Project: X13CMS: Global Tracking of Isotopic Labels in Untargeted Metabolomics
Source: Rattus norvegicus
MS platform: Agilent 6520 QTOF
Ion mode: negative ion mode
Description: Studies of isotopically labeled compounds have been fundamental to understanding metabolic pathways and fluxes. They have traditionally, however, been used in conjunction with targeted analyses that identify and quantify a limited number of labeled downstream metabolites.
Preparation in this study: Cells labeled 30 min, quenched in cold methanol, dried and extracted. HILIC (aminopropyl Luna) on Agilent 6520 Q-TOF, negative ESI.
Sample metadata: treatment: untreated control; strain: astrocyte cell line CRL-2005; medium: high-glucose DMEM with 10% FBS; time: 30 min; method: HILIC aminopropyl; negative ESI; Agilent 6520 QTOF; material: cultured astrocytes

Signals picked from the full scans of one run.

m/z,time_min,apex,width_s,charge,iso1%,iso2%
176.930,40.40,3.5e3,6,-,-,-
254.905,40.40,2.8e3,8,-,-,-
270.924,40.43,4.4e3,12,-,-,-
330.885,40.43,2.4e3,6,-,-,-
230.994,40.45,2.9e3,10,-,-,-
417.068,40.46,4.6e3,20,-,-,-
60.994,40.46,4.1e3,9,-,-,-
381.040,40.46,3.1e3,22,-,-,-
122.024,40.48,3.6e3,7,-,-,-
147.024,40.49,4.2e3,13,-,-,-
275.085,40.49,3.2e3,9,-,-,-
275.089,40.54,2.9e3,13,-,-,-
134.971,40.60,6.7e3,61,-,-,-
61.989,40.60,6.5e3,46,-,-,-
56.996,40.67,7.9e3,59,-,-,-
255.111,40.67,5.6e3,26,-,-,-
351.070,40.70,4.3e3,22,-,-,-
254.971,40.70,2.4e3,18,-,-,-
122.967,40.71,3.1e3,52,-,-,-
368.034,40.73,3.5e3,23,-,-,-
338.063,40.76,2.4e3,27,-,-,-
115.000,40.78,2.6e3,27,-,-,-
116.928,40.87,8.5e3,49,-,-,-
195.905,40.89,4.1e3,55,-,-,-
196.916,40.90,2.4e3,29,-,-,-
272.881,40.93,6.4e3,53,-,-,-
100.985,40.96,6.5e3,62,-,-,-
166.019,40.99,2.5e3,22,-,-,-
232.922,41.03,5.2e3,56,-,-,-
232.972,41.03,2.8e3,22,-,-,-
196.919,41.04,2.7e3,8,-,-,-
121.029,41.07,3.7e3,28,-,-,-
116.959,41.14,5.6e3,58,-,-,-
154.946,41.14,5.5e3,52,-,-,-
173.956,41.18,4.0e3,52,-,-,-
217.982,41.29,5.7e3,24,-,-,-
236.020,41.29,2.6e3,8,-,-,-
88.988,41.31,4.4e3,9,-,-,-
137.022,41.32,4.1e3,27,-,-,-
218.977,41.32,3.3e3,29,-,-,-
136.985,41.34,2.4e3,11,-,-,-
330.895,41.37,4.4e3,8,-,-,-
274.879,41.37,4.1e3,8,-,-,-
136.961,41.39,3.4e3,71,-,-,-
214.937,41.43,5.9e3,74,-,-,-
232.905,41.48,3.4e3,9,-,-,-
178.883,41.54,2.6e3,46,-,-,-
98.971,41.56,4.2e3,42,-,-,-
198.916,41.60,6.1e3,37,-,-,-
232.904,41.60,3.8e3,25,-,-,-
254.913,41.62,6.5e3,38,-,-,-
334.876,41.62,3.2e3,35,-,-,-
532.834,41.62,2.6e3,22,-,-,-
178.970,41.65,1.1e4,53,-,-,-
112.936,41.65,7.4e3,33,-,-,-
336.884,41.65,4.5e3,39,-,-,-
175.945,41.65,4.1e3,59,-,-,-
330.885,41.67,3.8e3,22,-,-,-
434.855,41.68,3.7e3,32,-,-,-
291.029,41.71,2.5e3,40,-,-,-
274.876,42.01,5.0e3,13,-,-,-
352.851,42.03,2.7e3,16,-,-,-
232.915,42.03,2.6e3,7,-,-,-
312.888,42.07,8.3e3,25,1,17,-
234.912,42.07,7.5e3,71,-,-,-
196.907,42.07,7.1e3,5,-,-,-
408.876,42.07,2.9e3,26,-,-,-
330.897,42.10,6.1e3,30,-,-,-
390.865,42.12,2.8e3,31,-,-,-
88.988,42.14,4.9e3,32,-,-,-
112.040,42.17,2.5e3,45,-,-,-
133.013,42.18,1.1e4,65,-,-,-
175.948,42.20,2.5e3,12,-,-,-
145.013,42.29,1.1e4,47,-,-,-
190.016,42.29,2.4e3,47,-,-,-
731.096,42.40,4.6e3,31,-,-,-
649.094,42.43,3.8e3,32,-,-,-
655.102,42.45,3.5e3,38,1,35,-
709.115,42.47,7.6e3,31,1,30,-
305.566,42.50,1.0e4,31,-,-,-
195.905,42.51,4.9e3,63,-,-,-
196.914,42.51,3.2e3,17,-,-,-
634.123,42.53,5.8e3,34,1,58,-
272.881,42.61,6.4e3,69,-,-,-
196.921,42.67,3.0e3,48,-,-,-
208.933,42.68,3.0e3,54,-,-,-
232.973,42.86,3.6e3,32,-,-,-
116.928,42.95,6.1e3,73,-,-,-
232.973,42.98,4.0e3,7,-,-,-
247.042,43.12,3.1e3,79,-,-,-
292.892,43.14,2.5e3,58,-,-,-
362.047,43.34,4.2e3,31,-,-,-
194.935,43.68,4.7e3,8,-,-,-
215.031,43.78,2.4e3,97,-,-,-
247.049,44.20,2.8e3,23,-,-,-
194.926,44.44,3.9e3,10,-,-,-
247.046,44.44,2.6e3,28,-,-,-
194.929,44.76,3.7e3,9,-,-,-
